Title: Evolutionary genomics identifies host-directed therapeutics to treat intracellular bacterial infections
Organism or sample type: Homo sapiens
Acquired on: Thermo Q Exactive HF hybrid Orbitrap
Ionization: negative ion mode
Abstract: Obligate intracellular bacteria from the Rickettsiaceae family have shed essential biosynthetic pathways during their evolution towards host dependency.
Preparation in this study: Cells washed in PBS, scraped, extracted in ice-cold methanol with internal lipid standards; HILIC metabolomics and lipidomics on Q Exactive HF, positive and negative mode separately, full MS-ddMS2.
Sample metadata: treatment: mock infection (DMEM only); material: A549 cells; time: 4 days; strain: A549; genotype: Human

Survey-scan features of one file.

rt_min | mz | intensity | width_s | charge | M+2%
2.55 | 183.1256 | 2.5e5 | 9 | 1 | -
2.55 | 135.0106 | 9.7e5 | 6 | - | -
2.55 | 183.0377 | 3.1e5 | 14 | - | -
2.56 | 202.1085 | 4.9e5 | 11 | 1 | -
2.56 | 226.0930 | 1.6e5 | 12 | - | -
2.56 | 183.0911 | 1.5e5 | 19 | - | -
2.56 | 437.1527 | 1.1e5 | 13 | - | -
2.57 | 94.9950 | 4.7e5 | 15 | - | -
2.57 | 183.0743 | 1.4e5 | 8 | - | -
2.57 | 134.0142 | 2.4e5 | 6 | - | -
2.57 | 124.9817 | 1.2e5 | 13 | - | -
2.58 | 131.0349 | 1.1e6 | 2 | - | -
2.58 | 133.0120 | 5.3e5 | 4 | - | -
2.58 | 140.9860 | 2.0e5 | 42 | - | -
2.58 | 126.9358 | 1.4e5 | 10 | - | -
2.58 | 257.0774 | 1.0e5 | 18 | - | -
2.59 | 104.0209 | 7.9e5 | 4 | - | -
2.59 | 275.0880 | 1.6e5 | 19 | - | -
2.60 | 342.0879 | 2.4e5 | 9 | - | -
2.61 | 197.0567 | 2.8e5 | 9 | - | -
2.61 | 153.0669 | 1.2e5 | 9 | - | -
2.64 | 133.0120 | 7.1e5 | 5 | - | -
2.65 | 200.0558 | 3.1e5 | 22 | - | -
2.65 | 218.0663 | 2.4e5 | 28 | - | -
2.65 | 113.0244 | 1.0e5 | 11 | - | -
2.66 | 104.0209 | 1.2e6 | 5 | - | -
2.66 | 150.0263 | 4.2e5 | 13 | - | -
2.66 | 132.0156 | 3.6e5 | 8 | - | -
2.66 | 113.0075 | 1.3e5 | 20 | - | -
2.67 | 223.0204 | 1.2e5 | 44 | - | -
2.68 | 246.0614 | 1.6e5 | 21 | - | -
2.68 | 183.0723 | 1.5e5 | 6 | - | -
2.69 | 183.0341 | 2.1e5 | 6 | - | -
2.69 | 337.1057 | 1.1e5 | 18 | - | -
2.70 | 91.0198 | 2.4e5 | 14 | - | -
2.71 | 227.0132 | 1.6e5 | 10 | - | -
2.71 | 117.0000 | 1.1e5 | 22 | - | -
2.72 | 173.0626 | 1.2e5 | 8 | - | -
2.73 | 229.0288 | 9.0e5 | 14 | - | -
2.73 | 147.0662 | 8.0e5 | 7 | 1 | -
2.73 | 182.0459 | 2.6e5 | 11 | - | -
2.73 | 87.0451 | 2.5e5 | 10 | - | -
2.73 | 104.0209 | 1.1e6 | 4 | - | -
2.73 | 175.0627 | 7.2e5 | 21 | - | -
2.73 | 132.0156 | 3.6e5 | 3 | - | -
2.73 | 242.0470 | 2.5e5 | 21 | - | -
2.73 | 92.9957 | 2.1e5 | 59 | - | -
2.73 | 112.9894 | 1.3e5 | 4 | - | -
2.73 | 113.0085 | 1.2e5 | 3 | - | -
2.76 | 140.9938 | 4.4e5 | 38 | - | -
2.76 | 336.8981 | 4.9e5 | 16 | - | -
2.76 | 279.0876 | 2.9e5 | 14 | - | -
2.76 | 139.9974 | 2.2e5 | 37 | - | -
2.76 | 190.0768 | 1.8e5 | 8 | - | -
2.76 | 210.0361 | 1.3e5 | 15 | - | -
2.76 | 158.8467 | 1.2e5 | 20 | - | -
2.77 | 104.0209 | 1.3e6 | 5 | - | -
2.77 | 142.9907 | 1.4e5 | 18 | - | -
2.78 | 160.9354 | 3.8e5 | 59 | - | -
2.78 | 160.0470 | 2.1e5 | 9 | - | -
2.78 | 239.0208 | 1.2e5 | 10 | - | -
2.78 | 205.0503 | 1.0e6 | 11 | - | -
2.78 | 204.0539 | 8.0e5 | 10 | - | -
2.78 | 191.0732 | 6.0e5 | 8 | - | -
2.78 | 334.9012 | 5.2e5 | 14 | 1 | -
2.78 | 132.0156 | 3.9e5 | 3 | - | -
2.78 | 233.0453 | 1.9e5 | 12 | - | -
2.78 | 338.8948 | 1.7e5 | 12 | - | -
2.78 | 189.0382 | 1.7e5 | 8 | - | -
2.78 | 220.0635 | 1.7e5 | 19 | - | -
2.78 | 301.9292 | 1.4e5 | 13 | - | -
2.78 | 232.0490 | 1.4e5 | 12 | - | -
2.78 | 305.0476 | 1.2e5 | 11 | - | -
2.78 | 244.9855 | 1.1e5 | 67 | - | -
2.78 | 349.1264 | 1.1e5 | 8 | - | -
2.78 | 304.0511 | 1.0e5 | 15 | - | -
2.79 | 177.0768 | 5.9e5 | 5 | - | -
2.79 | 176.0551 | 4.6e5 | 22 | 1 | -
2.79 | 161.0432 | 3.8e5 | 10 | - | -
2.79 | 127.0012 | 2.2e5 | 46 | - | -
2.79 | 203.0576 | 2.1e5 | 10 | - | -
2.79 | 299.9323 | 1.8e5 | 15 | - | -
2.79 | 319.9898 | 1.3e5 | 20 | - | -
2.79 | 174.0155 | 1.2e5 | 6 | - | -
2.79 | 207.0459 | 1.1e5 | 10 | - | -
2.80 | 174.0182 | 1.3e5 | 13 | - | -
2.81 | 293.0646 | 1.2e5 | 8 | - | -
2.81 | 174.0998 | 1.0e5 | 11 | - | -
2.81 | 280.0839 | 5.5e5 | 15 | - | -
2.81 | 183.1253 | 3.9e5 | 3 | - | -
2.81 | 249.0574 | 1.6e5 | 10 | - | -
2.81 | 292.0681 | 1.3e5 | 8 | - | -
2.81 | 159.9391 | 1.1e5 | 56 | - | -
2.82 | 145.0313 | 2.5e5 | 10 | - | -
2.82 | 248.0610 | 1.5e5 | 10 | - | -
2.83 | 116.9208 | 1.9e5 | 101 | - | -
2.83 | 157.0506 | 1.6e5 | 10 | - | -
2.85 | 104.0208 | 1.3e6 | 2 | - | -
2.85 | 133.0120 | 8.4e5 | 13 | - | -
2.85 | 179.0143 | 2.3e5 | 38 | - | -
2.85 | 178.0180 | 1.6e5 | 39 | - | -
2.85 | 155.0019 | 1.3e5 | 16 | - | -
2.85 | 159.0083 | 5.3e5 | 33 | - | -
2.85 | 358.1492 | 3.2e5 | 15 | - | -
2.85 | 323.0136 | 1.5e5 | 32 | - | -
2.86 | 183.0343 | 4.7e5 | 3 | - | -
2.86 | 380.1312 | 1.4e5 | 6 | - | -
2.86 | 231.0861 | 1.1e5 | 4 | - | -
2.87 | 308.9550 | 1.3e5 | 13 | - | -
2.88 | 150.0262 | 5.1e5 | 8 | - | -
2.88 | 221.0560 | 4.8e5 | 12 | - | -
2.89 | 151.0226 | 1.1e6 | 23 | - | -
2.89 | 132.0156 | 4.0e5 | 5 | - | -
2.89 | 87.0087 | 3.9e5 | 3 | - | -
2.90 | 289.1068 | 1.1e6 | 11 | 1 | 6
2.90 | 415.1707 | 8.5e5 | 13 | 1 | -
2.90 | 288.1104 | 5.4e5 | 10 | - | -
2.90 | 218.0310 | 4.8e5 | 30 | - | -
2.90 | 219.0274 | 4.0e5 | 24 | - | -
2.90 | 241.0409 | 3.8e5 | 13 | - | -
2.90 | 323.0772 | 2.8e5 | 11 | - | -
2.90 | 246.0779 | 1.3e5 | 15 | - | -
2.90 | 243.0379 | 1.3e5 | 14 | - | -
2.90 | 184.0799 | 2.3e5 | 7 | - | -
2.90 | 228.0926 | 1.7e5 | 10 | - | -
2.90 | 349.0736 | 1.6e5 | 10 | - | -
2.90 | 236.0784 | 1.5e5 | 8 | - | -
2.90 | 297.0752 | 1.5e5 | 8 | - | -
2.90 | 366.1657 | 1.4e5 | 8 | - | -
2.90 | 200.9981 | 1.2e5 | 53 | - | -
2.90 | 157.0156 | 1.1e5 | 20 | - | -
2.90 | 467.0969 | 1.0e5 | 7 | - | -
2.92 | 203.0212 | 6.1e5 | 32 | - | -
2.92 | 261.0417 | 1.8e5 | 22 | - | -
2.92 | 283.0079 | 1.3e5 | 10 | - | -
2.92 | 343.9240 | 1.1e6 | 11 | 1 | 94
2.92 | 271.0963 | 8.0e5 | 10 | - | -
2.92 | 389.1541 | 5.6e5 | 9 | 1 | -
2.92 | 248.0246 | 5.2e5 | 23 | - | -
2.92 | 226.0929 | 4.2e5 | 11 | 1 | -
2.92 | 270.0999 | 4.0e5 | 10 | - | -
2.92 | 158.0120 | 3.5e5 | 31 | - | -
2.92 | 347.9179 | 3.3e5 | 10 | - | -
2.92 | 262.0380 | 2.8e5 | 25 | - | -
2.92 | 217.0347 | 2.7e5 | 21 | - | -
2.92 | 209.0786 | 2.7e5 | 9 | - | -
2.92 | 247.0284 | 2.2e5 | 20 | - | -
2.92 | 301.9814 | 2.1e5 | 9 | - | -
2.92 | 263.0344 | 2.0e5 | 26 | - | -
2.92 | 358.1129 | 2.0e5 | 15 | - | -
2.92 | 296.0961 | 1.7e5 | 9 | - | -
2.92 | 128.9968 | 1.2e5 | 72 | - | -
2.92 | 340.1031 | 1.2e5 | 7 | - | -
2.92 | 341.0997 | 1.1e5 | 6 | - | -
2.92 | 184.0400 | 1.0e5 | 4 | - | -
2.93 | 183.0736 | 4.4e5 | 10 | - | -
2.93 | 183.0739 | 4.2e5 | 6 | - | -
2.93 | 297.0923 | 2.3e5 | 8 | - | -
2.93 | 329.0131 | 2.1e5 | 12 | - | -
2.93 | 131.0135 | 1.8e5 | 34 | - | -
2.94 | 187.0612 | 1.5e5 | 10 | - | -
2.94 | 112.9634 | 1.2e5 | 6 | - | -
2.95 | 132.0156 | 5.0e5 | 3 | - | -
2.95 | 134.0142 | 3.6e5 | 44 | - | -
2.95 | 176.0227 | 2.5e5 | 22 | - | -
2.95 | 151.0226 | 1.2e6 | 5 | - | -
2.95 | 133.0120 | 1.0e6 | 8 | - | -
2.95 | 150.0262 | 5.4e5 | 15 | - | -
2.95 | 145.0505 | 4.5e5 | 21 | - | -
2.95 | 219.0100 | 2.1e5 | 39 | - | -
2.95 | 183.0670 | 1.8e5 | 13 | - | -
2.95 | 220.0296 | 1.6e5 | 23 | - | -
2.95 | 185.0889 | 1.5e5 | 4 | - | -
2.95 | 218.0137 | 1.2e5 | 29 | - | -
2.95 | 437.1527 | 1.2e5 | 16 | - | -
2.96 | 251.0697 | 4.9e5 | 14 | - | -
2.96 | 87.0087 | 3.6e5 | 4 | - | -
2.96 | 103.0245 | 2.1e5 | 29 | - | -
2.97 | 183.0402 | 2.5e5 | 5 | - | -
2.97 | 202.0191 | 1.2e5 | 25 | - | -
2.97 | 89.0052 | 8.6e5 | 47 | - | -
2.97 | 183.0341 | 4.6e5 | 2 | - | -
2.97 | 132.0156 | 4.2e5 | 3 | - | -
2.97 | 177.0190 | 3.2e5 | 21 | - | -
2.97 | 130.0171 | 1.5e5 | 25 | - | -
2.97 | 221.0260 | 1.5e5 | 16 | - | -
2.97 | 203.0154 | 1.4e5 | 15 | - | -
2.97 | 184.0799 | 1.3e5 | 3 | - | -
2.97 | 113.0077 | 1.2e5 | 11 | - | -
2.98 | 249.0210 | 4.6e5 | 25 | - | -
2.98 | 91.0201 | 2.3e5 | 8 | - | -
2.99 | 88.0088 | 2.2e5 | 31 | - | -
2.99 | 87.0087 | 3.2e5 | 3 | - | -
2.99 | 61.0101 | 1.7e5 | 49 | - | -
3.03 | 151.0226 | 9.8e5 | 3 | - | -
3.03 | 132.0157 | 4.3e5 | 10 | - | -
3.06 | 133.0120 | 7.8e5 | 13 | - | -
3.10 | 115.9207 | 1.3e6 | 19 | - | -
3.10 | 151.0226 | 7.7e5 | 11 | - | -
3.10 | 146.9385 | 3.9e5 | 68 | - | -
3.10 | 173.9261 | 1.2e5 | 31 | - | -
3.10 | 138.9875 | 1.1e5 | 28 | - | -
3.11 | 115.0400 | 7.0e5 | 17 | - | -
3.11 | 235.9261 | 2.7e5 | 67 | - | -
3.11 | 112.9636 | 1.1e5 | 9 | - | -
3.11 | 124.9817 | 1.1e5 | 23 | - | -
3.13 | 135.0106 | 1.3e6 | 6 | - | -
3.13 | 104.0209 | 1.2e6 | 6 | - | -
3.13 | 175.0263 | 2.0e5 | 26 | - | -
3.13 | 299.0683 | 1.2e5 | 16 | - | -
3.13 | 280.0475 | 1.5e5 | 14 | - | -
3.14 | 90.9879 | 2.2e5 | 6 | - | -
3.14 | 246.0252 | 1.5e5 | 16 | - | -
3.15 | 406.1114 | 2.2e5 | 10 | 1 | -
3.15 | 185.0930 | 1.2e5 | 11 | - | -
3.17 | 117.0192 | 4.4e5 | 24 | - | -
3.17 | 200.0194 | 2.4e5 | 15 | - | -
3.17 | 140.9860 | 1.8e5 | 14 | - | -
3.17 | 176.0188 | 1.3e5 | 25 | - | -
3.17 | 334.8648 | 5.1e5 | 22 | - | -
3.17 | 289.0396 | 1.7e5 | 16 | - | -
3.17 | 92.9280 | 1.2e5 | 17 | - | -
3.20 | 91.0189 | 1.6e5 | 4 | - | -
3.20 | 349.0535 | 1.1e5 | 12 | - | -
3.21 | 152.0022 | 3.4e5 | 14 | - | -
3.21 | 242.0104 | 2.1e5 | 16 | - | -
3.21 | 231.9816 | 1.7e5 | 13 | - | -
3.21 | 174.9641 | 1.2e5 | 27 | - | -
3.22 | 319.9533 | 1.3e5 | 14 | - | -
3.22 | 299.8957 | 1.6e5 | 17 | - | -
3.24 | 104.0208 | 6.9e5 | 8 | - | -
3.25 | 336.8616 | 4.5e5 | 23 | 1 | 36
3.25 | 180.8996 | 1.0e5 | 27 | - | -
3.27 | 91.0063 | 1.5e5 | 5 | - | -
3.28 | 173.0454 | 2.4e5 | 27 | - | -
3.30 | 188.0928 | 5.5e5 | 12 | - | -
3.30 | 90.9875 | 2.1e5 | 4 | - | -
3.35 | 281.0990 | 1.1e6 | 8 | - | -
3.35 | 244.0997 | 9.6e5 | 7 | 1 | 7
3.35 | 393.1339 | 4.8e5 | 8 | - | -
3.35 | 378.9451 | 3.2e5 | 8 | 1 | 100
3.35 | 243.1033 | 2.6e5 | 7 | - | -
3.35 | 343.9762 | 2.6e5 | 8 | 1 | 63
3.35 | 445.1999 | 2.1e5 | 5 | 1 | -
3.35 | 318.0285 | 1.9e5 | 7 | - | -
3.35 | 288.1066 | 1.5e5 | 7 | - | -
3.36 | 332.0964 | 5.6e5 | 7 | 1 | -
3.36 | 276.0620 | 3.7e5 | 10 | - | -
3.36 | 278.0591 | 1.2e5 | 9 | - | -
3.37 | 459.1963 | 2.5e5 | 6 | 1 | -
3.37 | 450.1554 | 2.4e5 | 9 | 1 | -
3.37 | 464.1710 | 1.1e5 | 8 | - | -
3.37 | 88.0404 | 1.1e5 | 10 | - | -
3.37 | 245.0601 | 8.1e5 | 17 | - | -
3.37 | 116.0352 | 3.4e5 | 9 | - | -
3.37 | 286.0909 | 2.7e5 | 7 | 1 | -
3.37 | 146.0821 | 2.3e5 | 8 | - | -
3.37 | 303.0809 | 1.8e5 | 8 | - | -
3.37 | 322.0771 | 1.6e5 | 8 | - | -
3.37 | 143.0349 | 1.4e5 | 21 | - | -
3.37 | 342.9682 | 1.2e5 | 9 | - | -
3.37 | 282.1026 | 1.2e5 | 7 | - | -
3.38 | 256.0772 | 7.1e5 | 8 | - | -
3.38 | 133.0119 | 2.2e5 | 2 | - | -
3.38 | 132.0155 | 1.3e5 | 3 | - | -
3.41 | 171.9469 | 3.5e5 | 3 | - | -
3.41 | 133.0313 | 6.9e5 | 4 | - | -
3.41 | 203.0346 | 6.0e5 | 4 | 1 | 30
3.42 | 202.0381 | 4.2e5 | 4 | - | -
3.42 | 159.0275 | 2.1e5 | 3 | - | -
3.42 | 177.0380 | 2.0e5 | 3 | - | -
3.42 | 132.0349 | 1.8e5 | 3 | - | -
3.42 | 218.1652 | 1.7e5 | 3 | - | -
3.42 | 330.1171 | 1.5e5 | 7 | - | -
3.42 | 158.0314 | 1.2e5 | 5 | - | -
3.44 | 130.0331 | 4.2e5 | 22 | - | -
3.44 | 193.0868 | 1.2e5 | 4 | - | -
3.44 | 236.0087 | 1.1e5 | 4 | - | -
3.44 | 246.0636 | 1.0e5 | 10 | - | -
3.44 | 112.9634 | 1.0e5 | 15 | - | -
3.45 | 315.1246 | 4.7e5 | 6 | - | -
3.45 | 308.1351 | 4.4e5 | 6 | - | -
3.45 | 187.0470 | 2.7e5 | 2 | - | -
3.45 | 281.0368 | 1.9e5 | 17 | - | -
3.45 | 274.0594 | 1.7e5 | 6 | - | -
3.45 | 230.0523 | 1.3e5 | 10 | - | -
3.45 | 112.0403 | 1.2e5 | 3 | - | -
3.46 | 125.8730 | 1.2e5 | 2 | - | -
3.46 | 91.0193 | 2.6e5 | 8 | - | -
3.46 | 168.0665 | 1.2e5 | 5 | - | -
3.47 | 187.0879 | 6.1e5 | 8 | - | -
3.47 | 233.1546 | 3.3e5 | 135 | - | -
3.47 | 187.0314 | 2.4e5 | 5 | - | -
3.47 | 119.0540 | 1.6e5 | 38 | - | -
3.47 | 143.0712 | 1.6e5 | 9 | - | -
3.47 | 305.0231 | 1.2e5 | 5 | - | -
3.48 | 205.0524 | 2.5e5 | 7 | - | -
3.48 | 72.9931 | 1.9e5 | 19 | - | -
3.48 | 286.0368 | 1.9e5 | 8 | - | -
3.48 | 118.9923 | 1.2e5 | 4 | - | -
3.48 | 283.0296 | 1.1e5 | 2 | - | -
3.48 | 162.0296 | 1.1e5 | 5 | - | -
3.48 | 233.0447 | 4.3e5 | 8 | - | -
3.48 | 291.0074 | 3.1e5 | 9 | - | -
3.48 | 127.0008 | 2.1e5 | 8 | - | -
3.48 | 91.0310 | 1.6e5 | 4 | - | -
3.48 | 355.0198 | 1.4e5 | 4 | - | -
3.48 | 172.0071 | 1.4e5 | 2 | - | -
3.48 | 174.0017 | 1.3e5 | 4 | - | -
3.48 | 371.0152 | 1.1e5 | 3 | - | -
3.48 | 126.9982 | 1.1e5 | 5 | - | -
3.49 | 160.0298 | 5.4e5 | 15 | - | -
3.49 | 217.0120 | 3.3e5 | 17 | - | -
3.49 | 130.9925 | 2.8e5 | 78 | - | -
3.49 | 128.0352 | 2.6e5 | 62 | - | -
3.49 | 275.0559 | 1.6e5 | 13 | - | -
3.49 | 335.0918 | 1.4e5 | 5 | - | -
3.49 | 142.0508 | 1.4e5 | 6 | - | -
3.49 | 303.0698 | 1.4e5 | 4 | - | -
3.50 | 232.9753 | 7.3e5 | 17 | - | -
3.50 | 92.0070 | 4.1e5 | 340 | - | -
3.50 | 244.9683 | 3.5e5 | 9 | - | -
3.50 | 184.0073 | 2.1e5 | 10 | - | -
3.50 | 229.9523 | 2.0e5 | 10 | - | -
3.50 | 214.9461 | 1.5e5 | 9 | - | -
3.50 | 113.0079 | 1.2e5 | 7 | - | -
3.50 | 264.0546 | 1.1e5 | 7 | - | -
3.50 | 188.9493 | 1.1e6 | 18 | - | -
3.50 | 68.9957 | 5.0e5 | 109 | - | -
3.50 | 125.0010 | 3.3e5 | 5 | - | -
3.50 | 312.0660 | 3.1e5 | 7 | - | -
3.50 | 323.0067 | 3.0e5 | 11 | - | -
3.50 | 116.0241 | 2.6e5 | 15 | - | -
3.50 | 144.9594 | 2.2e5 | 8 | - | -
3.50 | 237.0051 | 2.0e5 | 15 | - | -
3.50 | 343.0582 | 1.4e5 | 4 | - | -
3.51 | 135.0299 | 3.7e5 | 7 | - | -
3.51 | 226.9948 | 3.6e5 | 6 | - | -
3.51 | 278.9808 | 3.3e5 | 16 | - | -
3.51 | 130.0331 | 3.1e5 | 5 | - | -
3.51 | 217.0651 | 2.7e5 | 3 | - | -
3.51 | 100.0040 | 1.5e5 | 39 | - | -
3.52 | 188.0498 | 1.2e5 | 5 | - | -
3.53 | 228.0703 | 4.1e5 | 9 | - | -
3.53 | 273.0170 | 2.2e5 | 7 | - | -
3.53 | 173.0122 | 2.0e5 | 8 | - | -
3.54 | 135.0270 | 1.0e6 | 14 | - | -
3.54 | 87.0088 | 9.5e5 | 19 | - | -
3.54 | 176.9979 | 3.8e5 | 55 | - | -
3.54 | 259.0011 | 3.3e5 | 19 | - | -
3.54 | 241.0105 | 2.8e5 | 9 | - | -
3.54 | 144.9917 | 6.8e5 | 73 | - | -
3.54 | 153.0668 | 5.9e5 | 15 | - | -
3.54 | 99.9258 | 4.1e5 | 22 | - | -
3.54 | 178.9203 | 3.0e5 | 19 | - | -
3.54 | 179.0344 | 2.5e5 | 24 | - | -
3.54 | 127.0011 | 2.1e5 | 3 | - | -
3.54 | 337.0300 | 1.1e5 | 3 | - | -
3.55 | 157.0117 | 6.1e5 | 22 | - | -
3.55 | 89.2616 | 4.1e5 | 3 | - | -
3.55 | 134.0306 | 3.6e5 | 8 | - | -
3.55 | 88.7881 | 3.5e5 | 4 | - | -
3.55 | 185.0122 | 2.6e5 | 8 | - | -
3.55 | 319.0936 | 2.0e5 | 7 | - | -
3.55 | 241.9735 | 1.8e5 | 14 | - | -
3.55 | 244.9855 | 1.4e5 | 3 | - | -
3.56 | 133.0505 | 2.7e5 | 13 | - | -
3.56 | 231.9674 | 5.6e5 | 12 | - | -
3.56 | 94.9950 | 4.5e5 | 26 | - | -
3.56 | 209.0041 | 3.2e5 | 17 | - | -
3.56 | 71.0138 | 3.0e5 | 13 | - | -
3.56 | 274.0596 | 1.2e5 | 7 | - | -
3.58 | 236.0088 | 1.3e5 | 7 | - | -
3.60 | 279.0680 | 2.2e5 | 9 | - | -
3.60 | 101.0244 | 1.6e5 | 9 | - | -
3.60 | 288.9859 | 1.2e5 | 8 | - | -
3.61 | 187.0492 | 3.5e5 | 6 | - | -
3.61 | 213.0784 | 1.4e5 | 5 | - | -
3.61 | 112.9633 | 1.2e5 | 6 | - | -
3.61 | 238.0072 | 1.0e5 | 9 | - | -
3.62 | 264.9916 | 1.6e5 | 7 | - | -
3.63 | 239.0035 | 3.6e5 | 9 | - | -
3.63 | 341.0042 | 1.9e5 | 37 | - | -
3.63 | 355.0201 | 1.8e5 | 4 | - | -
3.63 | 155.9518 | 1.2e5 | 7 | - | -
3.63 | 113.0072 | 1.1e5 | 5 | - | -
3.63 | 111.0199 | 1.1e5 | 8 | - | -
3.64 | 192.9980 | 2.9e5 | 17 | - | -
3.64 | 168.0665 | 1.9e5 | 14 | - | -
3.64 | 82.9719 | 1.6e5 | 49 | - | -
3.64 | 191.0135 | 1.3e5 | 20 | - | -
3.64 | 405.0168 | 1.3e5 | 7 | - | -
3.64 | 221.9028 | 1.1e5 | 7 | - | -
3.65 | 146.9829 | 3.8e5 | 13 | - | -
3.66 | 92.9958 | 2.3e5 | 33 | - | -
3.66 | 174.0018 | 1.1e5 | 9 | - | -
3.67 | 92.9279 | 1.5e5 | 5 | - | -
3.67 | 128.9969 | 1.2e5 | 55 | - | -
3.68 | 308.0559 | 1.4e5 | 9 | - | -
3.68 | 213.0782 | 1.4e5 | 3 | - | -
